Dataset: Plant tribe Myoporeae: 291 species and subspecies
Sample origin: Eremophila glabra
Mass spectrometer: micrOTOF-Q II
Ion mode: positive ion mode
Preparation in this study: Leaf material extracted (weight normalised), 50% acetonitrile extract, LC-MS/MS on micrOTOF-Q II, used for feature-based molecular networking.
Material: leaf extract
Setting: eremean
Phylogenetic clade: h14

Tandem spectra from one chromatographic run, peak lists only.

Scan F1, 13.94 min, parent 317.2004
69.0707 [9%], 71.0864 [9%], 72.0889 [2%], 83.0862 [3%], 85.1124 [2%], 91.0545 [2%]
105.0750 [3%], 117.0739 [3%], 128.0630 [14%], 129.0684 [8%], 131.0839 [5%], 142.0744 [4%]
143.0847 [100%], 144.0879 [12%], 145.0961 [6%], 149.0623 [3%], 157.1018 [12%], 158.1091 [2%]
169.0658 [7%], 173.0579 [6%], 175.0749 [9%], 183.0773 [3%], 187.0772 [34%], 188.0776 [4%]
189.0867 [7%], 197.1316 [3%], 201.0923 [7%], 203.1089 [4%], 205.0854 [3%], 215.1062 [8%]
229.1183 [3%]

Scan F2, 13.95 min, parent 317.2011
69.0702 [10%], 71.0861 [8%], 83.0858 [3%], 117.0681 [3%], 128.0630 [14%], 129.0699 [7%]
130.0782 [3%], 131.0898 [5%], 142.0786 [5%], 143.0857 [100%], 144.0867 [9%], 145.0993 [6%]
155.0580 [2%], 157.0987 [20%], 161.0602 [4%], 163.0786 [3%], 169.0690 [6%], 171.1185 [4%]
173.0578 [5%], 174.0665 [2%], 175.0756 [9%], 176.0737 [2%], 183.0801 [3%], 187.0762 [30%]
188.0776 [5%], 189.0941 [7%], 190.1326 [2%], 201.0922 [8%], 203.1026 [3%], 205.0822 [2%]
215.1041 [5%], 229.1255 [3%], 231.1445 [2%], 242.1238 [2%]

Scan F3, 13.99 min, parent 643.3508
109.1008 [5%], 205.0904 [5%], 221.0792 [4%], 281.1451 [2%], 283.2540 [2%], 299.1753 [4%]
311.1613 [14%], 313.1814 [100%], 314.1811 [25%], 315.1924 [3%], 329.1766 [17%], 330.1744 [6%]
331.1974 [3%]

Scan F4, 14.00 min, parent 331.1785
67.0541 [13%], 69.0701 [3%], 81.0695 [6%], 83.0854 [4%], 95.0845 [3%], 109.1010 [100%]
110.1046 [9%], 159.0808 [6%], 171.0795 [3%], 183.0815 [2%], 187.0760 [9%], 197.0968 [3%]
199.0749 [3%], 201.0922 [2%], 205.0864 [17%], 206.0886 [2%], 211.0761 [2%], 211.1125 [3%]
213.0921 [2%], 215.0693 [2%], 217.0860 [6%], 223.0976 [2%], 225.0919 [3%], 228.0777 [4%]
229.0862 [12%], 230.0915 [3%], 231.1025 [5%], 239.1059 [3%], 243.1024 [7%], 244.1062 [2%]
248.1026 [2%], 257.1153 [2%], 261.1123 [3%], 301.1786 [3%], 313.1794 [13%], 314.1831 [3%]

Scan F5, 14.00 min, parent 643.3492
109.0981 [2%], 221.0721 [3%], 227.1124 [2%], 281.1626 [4%], 299.1663 [2%], 311.1676 [10%]
312.1691 [3%], 313.1790 [100%], 314.1814 [30%], 314.2595 [3%], 315.1883 [6%], 329.1755 [13%]
330.1846 [3%], 331.1830 [5%]

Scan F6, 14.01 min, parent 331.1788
67.0543 [12%], 69.0694 [3%], 81.0700 [6%], 83.0854 [4%], 95.0862 [3%], 109.1011 [100%]
110.1050 [8%], 159.0814 [6%], 171.0799 [3%], 183.0807 [3%], 185.0950 [2%], 187.0760 [8%]
193.0872 [2%], 197.0961 [3%], 199.0756 [3%], 201.0907 [3%], 205.0865 [16%], 211.1081 [4%]
213.0903 [2%], 217.0862 [5%], 223.0980 [2%], 225.0926 [3%], 228.0783 [4%], 229.0858 [11%]
230.0918 [3%], 231.1004 [5%], 239.1058 [4%], 243.1012 [7%], 248.1030 [2%], 257.1159 [4%]
261.1127 [3%], 285.1789 [2%], 301.1786 [3%], 313.1795 [14%], 314.1842 [3%]

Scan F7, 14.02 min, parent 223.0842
83.0108 [7%], 91.0530 [16%], 93.0395 [3%], 93.0687 [2%], 116.0608 [7%], 117.0685 [3%]
119.0494 [36%], 120.0494 [3%], 121.0628 [2%], 129.0814 [3%], 131.0847 [29%], 132.0877 [4%]
140.0437 [3%], 144.0602 [5%], 145.0218 [3%], 145.0631 [4%], 149.0944 [3%], 157.0643 [5%]
159.0803 [100%], 160.0854 [12%], 161.0556 [5%], 161.0849 [2%], 169.0641 [3%], 175.0724 [6%]
177.0588 [10%], 177.0878 [7%], 177.1224 [3%], 178.0892 [4%], 179.0681 [3%], 187.0753 [58%]
188.0778 [7%], 190.0643 [5%], 192.0800 [2%], 205.0836 [23%], 206.0911 [5%], 207.1852 [3%]

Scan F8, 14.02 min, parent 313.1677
69.0686 [9%], 81.0666 [21%], 83.0864 [19%], 95.0920 [9%], 109.1010 [58%], 123.1161 [9%]
135.1151 [9%], 145.0821 [9%], 153.0486 [12%], 162.1001 [9%], 170.1032 [10%], 177.0923 [32%]
179.0809 [13%], 187.0683 [10%], 187.1136 [13%], 188.1116 [8%], 205.0864 [88%], 206.0931 [15%]
215.1089 [19%], 217.0817 [15%], 218.0870 [18%], 228.1391 [10%], 229.0870 [34%], 230.0948 [29%]
231.0994 [23%], 232.1016 [8%], 242.0881 [10%], 243.1004 [100%], 244.1062 [26%], 256.1124 [8%]
257.1163 [57%], 258.1190 [25%], 267.1613 [8%], 270.1250 [51%], 271.1467 [17%], 285.1877 [17%]

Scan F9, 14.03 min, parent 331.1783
67.0540 [14%], 69.0694 [3%], 81.0699 [6%], 83.0850 [4%], 95.0853 [3%], 109.1011 [100%]
110.1047 [8%], 159.0797 [7%], 171.0799 [2%], 177.0539 [2%], 183.0807 [2%], 187.0755 [8%]
197.0964 [3%], 199.0756 [3%], 201.0907 [3%], 205.0859 [17%], 211.0754 [3%], 211.1098 [3%]
213.0916 [2%], 215.0702 [2%], 217.0858 [5%], 223.0958 [2%], 225.0908 [3%], 228.0786 [4%]
229.0860 [11%], 230.0912 [3%], 231.1003 [5%], 239.1064 [3%], 243.1011 [6%], 257.1176 [3%]
261.1123 [4%], 285.1824 [2%], 301.1783 [3%], 313.1799 [14%], 314.1839 [3%]

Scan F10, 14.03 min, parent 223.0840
83.0131 [9%], 91.0536 [18%], 93.0678 [2%], 103.0855 [3%], 109.0642 [2%], 115.0531 [2%]
116.0629 [3%], 119.0493 [44%], 120.0507 [3%], 129.0697 [3%], 131.0467 [3%], 131.0846 [30%]
141.0714 [3%], 144.0590 [4%], 145.0634 [5%], 149.0993 [4%], 152.1519 [3%], 157.0593 [2%]
158.0772 [2%], 159.0803 [100%], 160.0822 [9%], 161.0561 [3%], 162.0609 [3%], 175.0753 [4%]
176.0771 [2%], 177.0578 [11%], 177.0918 [15%], 178.0606 [3%], 187.0762 [57%], 188.0741 [11%]
190.0633 [9%], 205.0845 [22%], 206.0880 [2%]

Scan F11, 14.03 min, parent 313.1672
56.0632 [7%], 67.0517 [8%], 69.0707 [10%], 81.0756 [9%], 83.0843 [23%], 93.0723 [9%]
95.0875 [14%], 109.1016 [49%], 117.0774 [7%], 177.0519 [11%], 177.0885 [22%], 182.0777 [6%]
187.0738 [16%], 189.0845 [7%], 202.0519 [7%], 203.0757 [7%], 205.0862 [100%], 206.0986 [11%]
211.1120 [11%], 215.0684 [16%], 216.0766 [9%], 217.0802 [9%], 229.0879 [22%], 230.0972 [16%]
231.0998 [15%], 232.1005 [9%], 239.1058 [8%], 243.0993 [95%], 244.1041 [16%], 257.1192 [43%]
258.1187 [7%], 269.1128 [7%], 270.1228 [25%], 271.1447 [9%], 285.1797 [12%], 295.1947 [7%]

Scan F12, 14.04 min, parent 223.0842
69.0322 [3%], 83.0132 [8%], 91.0544 [20%], 93.0677 [3%], 115.0588 [4%], 116.0657 [5%]
119.0490 [42%], 120.0656 [2%], 121.0640 [3%], 129.0724 [7%], 131.0859 [35%], 133.0619 [3%]
135.0374 [2%], 141.0709 [5%], 144.0600 [5%], 145.0625 [4%], 147.0840 [3%], 149.0982 [3%]
159.0819 [100%], 160.0839 [11%], 161.0540 [3%], 161.0841 [3%], 162.0687 [4%], 169.0650 [5%]
175.0728 [5%], 177.0566 [12%], 177.0911 [11%], 178.0703 [3%], 179.0662 [3%], 187.0764 [72%]
188.0785 [7%], 189.0774 [3%], 190.0578 [6%], 190.0950 [4%], 205.0865 [22%], 206.0898 [5%]

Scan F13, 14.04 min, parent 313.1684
69.0696 [8%], 83.0858 [16%], 95.0866 [10%], 107.0867 [10%], 109.1021 [31%], 119.0834 [7%]
131.0833 [8%], 165.0583 [9%], 173.0907 [7%], 175.0735 [7%], 177.0522 [8%], 177.0923 [13%]
187.0755 [9%], 201.0864 [10%], 203.0697 [6%], 205.0849 [75%], 206.0894 [18%], 211.1130 [7%]
213.0779 [6%], 215.1015 [15%], 217.0906 [10%], 227.0980 [7%], 228.0807 [11%], 229.1003 [17%]
229.1486 [6%], 230.0931 [23%], 231.1012 [16%], 243.1040 [100%], 244.1125 [14%], 245.1208 [9%]
257.1174 [27%], 270.1253 [23%], 271.1332 [8%], 285.1796 [14%], 286.1884 [6%], 295.1619 [8%]

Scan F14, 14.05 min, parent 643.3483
109.1014 [2%], 205.0869 [3%], 221.0807 [4%], 281.1462 [3%], 299.1636 [2%], 311.1630 [7%]
312.1675 [2%], 313.1795 [100%], 314.1835 [25%], 315.1895 [4%], 329.1747 [17%], 330.1780 [4%]
331.1912 [3%]

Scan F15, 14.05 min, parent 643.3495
109.1017 [3%], 205.0858 [2%], 221.0814 [4%], 281.1584 [3%], 283.1681 [2%], 311.1673 [9%]
312.1667 [3%], 313.1794 [100%], 314.1831 [23%], 315.1878 [3%], 329.1754 [17%], 330.1810 [2%]
331.1912 [3%]

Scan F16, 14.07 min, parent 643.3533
109.1043 [2%], 205.0891 [2%], 221.0799 [2%], 281.1560 [2%], 283.1663 [2%], 299.1596 [2%]
311.1631 [12%], 312.1579 [2%], 313.1802 [100%], 314.1831 [23%], 315.1905 [3%], 329.1731 [19%]
330.1747 [5%], 331.1865 [5%]

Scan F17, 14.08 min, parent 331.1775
67.0542 [14%], 69.0691 [3%], 81.0694 [6%], 83.0851 [4%], 95.0855 [3%], 109.1012 [100%]
110.1051 [8%], 159.0801 [6%], 171.0807 [2%], 177.0540 [2%], 177.0884 [2%], 185.0958 [2%]
187.0751 [8%], 193.0883 [2%], 197.0968 [3%], 199.0762 [3%], 201.0887 [3%], 203.0706 [2%]
205.0859 [17%], 211.0780 [2%], 211.1087 [4%], 217.0862 [6%], 225.0914 [4%], 228.0787 [4%]
229.0863 [11%], 230.0913 [3%], 231.0998 [5%], 239.1061 [4%], 243.1020 [7%], 248.1039 [2%]
257.1175 [3%], 261.1115 [4%], 285.1818 [2%], 301.1804 [3%], 313.1799 [13%], 314.1851 [3%]

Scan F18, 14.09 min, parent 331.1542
67.0541 [13%], 69.0694 [3%], 81.0691 [6%], 83.0851 [3%], 95.0850 [3%], 109.1011 [100%]
110.1045 [8%], 159.0807 [6%], 171.0786 [2%], 177.0537 [2%], 183.0809 [2%], 185.0954 [2%]
187.0756 [7%], 193.0879 [2%], 197.0959 [3%], 199.0742 [3%], 201.0902 [2%], 205.0865 [17%]
211.0752 [2%], 211.1098 [3%], 217.0862 [5%], 225.0910 [3%], 228.0786 [4%], 229.0860 [11%]
230.0911 [3%], 231.1009 [4%], 239.1068 [3%], 243.1005 [7%], 257.1176 [3%], 261.1120 [4%]
298.1543 [3%], 301.1796 [3%], 313.1791 [12%], 314.1826 [3%]

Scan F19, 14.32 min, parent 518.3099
86.0984 [2%], 104.1069 [61%], 105.1089 [6%], 184.0732 [100%], 185.0730 [5%], 335.2672 [4%]
500.3220 [5%]

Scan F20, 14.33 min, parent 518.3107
86.0956 [6%], 104.1081 [71%], 105.1119 [5%], 166.0663 [2%], 184.0730 [100%], 185.0788 [5%]
258.1113 [5%], 336.2692 [2%], 500.3146 [5%], 500.4033 [4%], 501.3259 [2%], 501.3919 [2%]

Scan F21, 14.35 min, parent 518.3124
86.0962 [6%], 104.1072 [74%], 105.1098 [4%], 125.0018 [4%], 184.0727 [100%], 185.0731 [7%]
258.1060 [3%], 500.3193 [7%], 501.2984 [2%]

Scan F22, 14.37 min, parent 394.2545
69.0700 [13%], 95.0833 [10%], 109.0996 [13%], 123.1137 [6%], 137.0589 [8%], 152.0748 [7%]
157.0687 [16%], 163.0748 [7%], 171.0865 [14%], 175.0706 [20%], 177.0907 [52%], 178.1212 [8%]
187.0751 [12%], 189.0884 [40%], 190.0928 [10%], 191.1048 [19%], 201.0914 [15%], 203.1032 [16%]
205.1335 [6%], 207.0973 [11%], 215.1027 [21%], 216.1086 [9%], 217.1186 [21%], 225.1261 [6%]
229.1217 [35%], 230.1202 [13%], 243.1440 [17%], 257.1484 [8%], 281.1930 [7%], 282.1874 [7%]
299.1971 [100%], 300.2019 [24%], 317.2093 [16%], 376.2589 [53%], 377.2604 [15%], 377.3066 [11%]

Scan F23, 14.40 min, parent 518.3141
86.0930 [4%], 104.1071 [74%], 105.1105 [4%], 184.0739 [100%], 185.0760 [6%], 258.1094 [2%]
500.3141 [5%], 501.3243 [2%]

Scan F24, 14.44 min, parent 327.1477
68.0608 [8%], 69.0388 [11%], 69.0727 [26%], 83.0114 [29%], 83.0557 [8%], 95.0866 [8%]
109.1005 [17%], 187.1556 [7%], 191.0899 [7%], 203.0679 [11%], 211.0797 [7%], 217.1004 [8%]
225.0944 [7%], 226.0944 [7%], 227.0691 [20%], 228.0844 [8%], 231.0635 [100%], 232.0717 [11%]
233.1004 [7%], 241.0853 [8%], 242.0839 [7%], 243.0577 [12%], 243.0963 [11%], 244.0920 [9%]
245.0735 [21%], 253.0781 [13%], 257.0836 [25%], 258.0899 [12%], 259.0991 [10%], 267.1286 [10%]
271.0986 [25%], 272.1043 [7%], 281.1609 [11%], 282.1580 [8%], 309.1469 [14%], 311.1552 [12%]

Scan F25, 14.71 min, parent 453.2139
81.0703 [8%], 95.0889 [18%], 97.0638 [29%], 109.1001 [38%], 111.0827 [6%], 113.0937 [9%]
159.0854 [13%], 189.0768 [12%], 191.0723 [36%], 192.0667 [8%], 201.0509 [13%], 203.0703 [23%]
204.0719 [7%], 205.0838 [21%], 206.0823 [6%], 215.0703 [6%], 225.1220 [10%], 229.0869 [16%]
231.0972 [7%], 231.1254 [7%], 243.1007 [16%], 243.1396 [13%], 257.1140 [14%], 269.1846 [6%]
269.2322 [6%], 295.1671 [18%], 313.1796 [100%], 313.2787 [8%], 314.1819 [25%], 315.1903 [14%]
331.1954 [18%], 332.1760 [12%], 343.0818 [56%], 344.0819 [11%], 435.2118 [25%], 435.2842 [8%]

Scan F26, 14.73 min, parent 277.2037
67.0550 [13%], 69.0695 [13%], 77.0373 [17%], 79.0541 [72%], 80.0570 [9%], 81.0693 [29%]
83.0484 [6%], 91.0559 [29%], 93.0698 [100%], 94.0738 [6%], 95.0863 [16%], 97.0613 [5%]
97.1016 [5%], 105.0719 [15%], 106.0434 [3%], 106.0862 [4%], 107.0861 [63%], 108.0891 [8%]
109.0995 [9%], 119.0857 [7%], 121.1007 [43%], 123.1251 [4%], 129.0660 [4%], 131.0847 [8%]
133.1009 [13%], 135.1175 [27%], 136.1206 [4%], 137.0564 [3%], 149.1345 [7%], 151.1066 [7%]
151.1363 [4%], 155.0612 [3%], 163.1663 [4%], 173.1315 [5%], 175.1131 [4%]

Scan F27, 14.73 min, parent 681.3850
125.1367 [5%], 177.0691 [4%], 191.0687 [22%], 191.1156 [6%], 192.0733 [4%], 199.1053 [6%]
201.1523 [7%], 203.0734 [11%], 215.1411 [5%], 228.1691 [5%], 245.1179 [7%], 255.1673 [7%]
257.1214 [11%], 263.2308 [7%], 268.1530 [6%], 275.1221 [8%], 276.1306 [6%], 297.1883 [25%]
298.1901 [10%], 313.1772 [32%], 314.1880 [7%], 315.1918 [25%], 316.1952 [8%], 331.1870 [100%]
332.1935 [28%], 333.1990 [7%], 333.2495 [4%], 349.1934 [25%], 349.2437 [12%], 627.3743 [7%]
645.3699 [15%], 646.3761 [10%], 663.3891 [94%], 663.6117 [5%], 664.3979 [40%], 665.3950 [13%]

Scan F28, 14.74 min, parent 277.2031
67.0549 [19%], 69.0715 [11%], 77.0373 [12%], 79.0547 [79%], 80.0582 [3%], 81.0701 [30%]
83.0817 [8%], 91.0552 [19%], 93.0693 [100%], 94.0730 [7%], 95.0464 [4%], 95.0862 [17%]
105.0426 [3%], 105.0664 [14%], 107.0846 [56%], 107.1319 [4%], 108.0897 [6%], 109.1000 [16%]
113.0562 [3%], 117.0680 [4%], 119.0852 [10%], 120.0903 [3%], 121.1015 [35%], 122.1032 [7%]
123.1152 [7%], 133.0993 [8%], 134.0985 [4%], 135.1169 [28%], 136.1198 [5%], 145.0993 [5%]
147.1187 [7%], 149.1338 [13%], 157.1052 [4%], 161.1294 [5%], 162.1387 [3%], 195.1660 [3%]

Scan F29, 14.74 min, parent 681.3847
161.0908 [5%], 177.0471 [6%], 191.0683 [22%], 192.0755 [5%], 203.0697 [6%], 205.0849 [11%]
227.1350 [8%], 229.1264 [10%], 231.1274 [7%], 255.1600 [5%], 257.1267 [6%], 269.1824 [7%]
275.1288 [13%], 295.1677 [9%], 297.1849 [25%], 298.1723 [9%], 298.2103 [6%], 313.1792 [26%]
314.1879 [6%], 315.1898 [24%], 316.1956 [8%], 317.1998 [5%], 331.1891 [78%], 332.1887 [26%]
332.2435 [10%], 333.2078 [5%], 349.1974 [37%], 350.2033 [10%], 609.3529 [5%], 627.3615 [6%]
628.3707 [6%], 645.3669 [15%], 646.3994 [6%], 663.3851 [100%], 664.3903 [45%], 665.4096 [12%]

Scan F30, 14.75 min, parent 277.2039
65.0381 [2%], 67.0533 [18%], 69.0697 [8%], 77.0385 [9%], 79.0542 [60%], 80.0585 [4%]
80.0956 [2%], 81.0676 [25%], 83.0851 [8%], 85.0655 [2%], 91.0541 [22%], 93.0698 [100%]
94.0785 [3%], 95.0485 [2%], 95.0857 [16%], 96.0912 [3%], 97.0643 [2%], 97.1042 [2%]
105.0696 [14%], 107.0850 [43%], 108.0856 [5%], 109.1013 [15%], 117.1196 [2%], 119.0812 [7%]
121.1016 [33%], 122.1091 [3%], 123.1123 [2%], 131.0822 [2%], 133.1043 [7%], 135.1179 [32%]
136.1214 [3%], 137.1255 [2%], 147.1164 [3%], 149.1304 [5%], 157.0997 [3%], 163.1464 [4%]

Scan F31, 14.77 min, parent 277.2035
67.0530 [28%], 69.0711 [9%], 71.0511 [2%], 77.0373 [13%], 78.0414 [2%], 79.0550 [70%]
81.0698 [27%], 82.0723 [2%], 83.0474 [4%], 85.0627 [3%], 91.0547 [28%], 93.0693 [100%]
94.0741 [9%], 95.0859 [11%], 97.1162 [5%], 105.0386 [3%], 105.0694 [13%], 107.0854 [37%]
108.0877 [4%], 109.0997 [15%], 117.0699 [3%], 119.0843 [8%], 121.0991 [41%], 122.1062 [5%]
123.1179 [2%], 131.0854 [3%], 133.1034 [11%], 135.0727 [3%], 135.1167 [21%], 136.1219 [3%]
137.1271 [2%], 147.1211 [3%], 149.1307 [10%], 171.1115 [3%], 172.9988 [3%], 175.1199 [3%]

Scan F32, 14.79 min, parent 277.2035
67.0537 [17%], 69.0705 [19%], 77.0380 [15%], 79.0537 [62%], 81.0689 [33%], 83.0861 [6%]
84.0803 [3%], 85.0675 [3%], 91.0566 [21%], 92.0726 [3%], 93.0704 [100%], 94.0739 [6%]
95.0868 [20%], 97.0667 [4%], 97.0963 [3%], 103.0530 [3%], 105.0680 [12%], 106.0730 [6%]
107.0856 [39%], 108.0864 [7%], 109.1026 [13%], 110.1007 [4%], 117.0726 [5%], 119.0845 [4%]
121.1013 [29%], 123.0837 [5%], 131.0858 [5%], 133.1034 [10%], 135.1176 [30%], 145.1071 [4%]
148.1248 [3%], 149.1321 [10%], 159.1125 [4%], 161.1275 [3%], 163.1474 [4%], 177.1231 [3%]

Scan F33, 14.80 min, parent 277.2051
65.0456 [3%], 67.0556 [19%], 69.0738 [7%], 71.0550 [3%], 77.0374 [11%], 79.0541 [73%]
80.0602 [5%], 80.0883 [3%], 81.0715 [24%], 82.0772 [3%], 83.0867 [8%], 85.0696 [4%]
91.0538 [28%], 92.0584 [5%], 93.0699 [100%], 94.0719 [3%], 95.0435 [3%], 95.0872 [18%]
97.1007 [7%], 104.0690 [3%], 105.0717 [12%], 107.0850 [47%], 109.1033 [7%], 119.0861 [10%]
121.1007 [39%], 122.1135 [2%], 133.0981 [6%], 135.1150 [32%], 136.1210 [5%], 143.0812 [3%]
145.1074 [3%], 149.1351 [4%], 150.1455 [4%], 157.1025 [2%]

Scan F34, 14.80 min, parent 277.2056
67.0548 [12%], 69.0705 [17%], 71.0478 [3%], 77.0396 [14%], 78.0460 [3%], 79.0554 [54%]
80.0552 [3%], 81.0696 [29%], 83.0477 [4%], 83.0839 [6%], 85.0634 [5%], 91.0531 [27%]
93.0686 [100%], 94.0729 [8%], 95.0473 [3%], 95.0837 [19%], 96.0882 [3%], 97.0623 [5%]
97.0977 [9%], 105.0684 [9%], 107.0851 [42%], 109.1015 [10%], 115.9694 [3%], 119.0829 [3%]
120.0910 [3%], 121.1008 [42%], 122.1036 [3%], 131.0790 [3%], 131.1096 [3%], 133.1027 [13%]
135.1167 [27%], 147.1198 [4%], 149.1300 [10%], 151.1493 [3%], 161.1267 [3%], 185.1321 [3%]

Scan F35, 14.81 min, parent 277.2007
67.0520 [15%], 69.0718 [7%], 71.0486 [4%], 77.0383 [21%], 79.0537 [94%], 80.0591 [7%]
81.0325 [4%], 81.0696 [26%], 83.0837 [6%], 85.0948 [3%], 91.0551 [26%], 93.0698 [100%]
94.0737 [15%], 95.0460 [3%], 95.0838 [22%], 96.0919 [4%], 97.0643 [6%], 101.0564 [5%]
105.0661 [15%], 107.0859 [78%], 108.0911 [4%], 109.1002 [15%], 119.0873 [11%], 121.1008 [38%]
122.1029 [5%], 123.1146 [3%], 127.0681 [4%], 131.0945 [5%], 133.1016 [14%], 135.1180 [40%]
145.1173 [3%], 149.1299 [10%], 150.1295 [4%], 157.1046 [4%], 208.9181 [5%], 221.1435 [3%]

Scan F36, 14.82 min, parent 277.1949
67.0535 [20%], 69.0686 [13%], 71.0847 [4%], 77.0376 [10%], 79.0541 [53%], 81.0693 [31%]
83.0830 [6%], 87.0443 [5%], 91.0545 [21%], 93.0703 [100%], 94.0724 [11%], 95.0857 [25%]
96.0889 [5%], 97.0991 [8%], 101.0626 [5%], 105.0444 [6%], 105.0682 [15%], 107.0847 [51%]
108.0845 [5%], 109.0696 [4%], 109.1008 [11%], 110.1052 [4%], 119.0901 [5%], 121.1014 [38%]
123.1315 [5%], 133.1006 [10%], 135.1150 [24%], 135.1540 [4%], 136.1232 [4%], 145.0999 [4%]
147.1154 [5%], 149.0952 [4%], 149.1278 [8%], 161.1393 [6%], 198.1033 [4%], 235.1720 [5%]

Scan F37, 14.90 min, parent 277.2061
65.0364 [5%], 67.0556 [12%], 69.0691 [16%], 71.0525 [5%], 77.0383 [11%], 79.0536 [90%]
81.0697 [31%], 83.0499 [7%], 91.0552 [19%], 93.0695 [100%], 94.0742 [7%], 95.0865 [18%]
105.0709 [13%], 107.0856 [59%], 108.0900 [6%], 109.1066 [8%], 119.0850 [21%], 121.0629 [4%]
121.1026 [39%], 122.1035 [9%], 127.0852 [4%], 133.1067 [7%], 135.1190 [24%], 136.1243 [7%]
147.1213 [5%], 149.1343 [11%], 161.1655 [4%], 203.0978 [4%]

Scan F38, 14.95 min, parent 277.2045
53.0459 [3%], 67.0227 [3%], 67.0543 [18%], 68.0596 [3%], 69.0703 [14%], 77.0380 [11%]
78.0367 [4%], 79.0535 [49%], 80.0564 [4%], 81.0706 [21%], 82.0703 [3%], 83.0490 [4%]
85.0641 [4%], 91.0544 [28%], 93.0703 [100%], 94.0727 [9%], 94.1110 [3%], 95.0850 [13%]
97.0995 [3%], 105.0701 [9%], 106.0710 [3%], 107.0848 [46%], 108.0863 [4%], 109.1001 [9%]
117.0691 [4%], 119.0894 [5%], 121.1004 [30%], 131.0938 [5%], 133.1052 [7%], 135.1165 [25%]
136.1201 [4%], 137.0904 [4%], 149.1305 [6%], 175.1513 [3%], 189.1402 [3%], 235.1664 [4%]

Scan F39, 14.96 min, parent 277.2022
67.0536 [16%], 69.0689 [13%], 71.0474 [3%], 77.0371 [15%], 79.0541 [51%], 80.0592 [12%]
81.0691 [26%], 83.0849 [7%], 91.0540 [29%], 92.0550 [7%], 93.0699 [100%], 94.0727 [10%]
95.0501 [5%], 95.0844 [19%], 97.0632 [5%], 105.0681 [10%], 107.0844 [35%], 109.0995 [13%]
119.0840 [7%], 120.0922 [3%], 121.1001 [27%], 133.0968 [10%], 135.1173 [43%], 136.1168 [5%]
147.1203 [7%], 149.1308 [8%], 161.0944 [4%], 163.0490 [4%], 172.1301 [4%]

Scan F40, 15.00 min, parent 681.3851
189.0509 [8%], 191.0715 [28%], 192.0846 [9%], 203.0724 [11%], 213.1141 [6%], 217.0884 [7%]
229.1882 [6%], 255.1284 [6%], 257.1148 [7%], 259.1265 [6%], 275.1215 [15%], 297.1819 [39%]
298.1878 [7%], 298.2260 [5%], 299.1548 [7%], 305.1080 [5%], 313.1772 [38%], 314.1793 [11%]
315.1942 [37%], 316.2049 [7%], 316.2530 [6%], 331.1918 [79%], 332.2066 [29%], 333.2279 [7%]
349.1995 [54%], 350.2054 [8%], 586.0780 [6%], 627.3472 [5%], 627.5123 [6%], 645.3816 [30%]
646.3672 [12%], 646.4248 [15%], 663.3851 [100%], 663.5792 [8%], 664.3930 [62%], 665.3853 [7%]
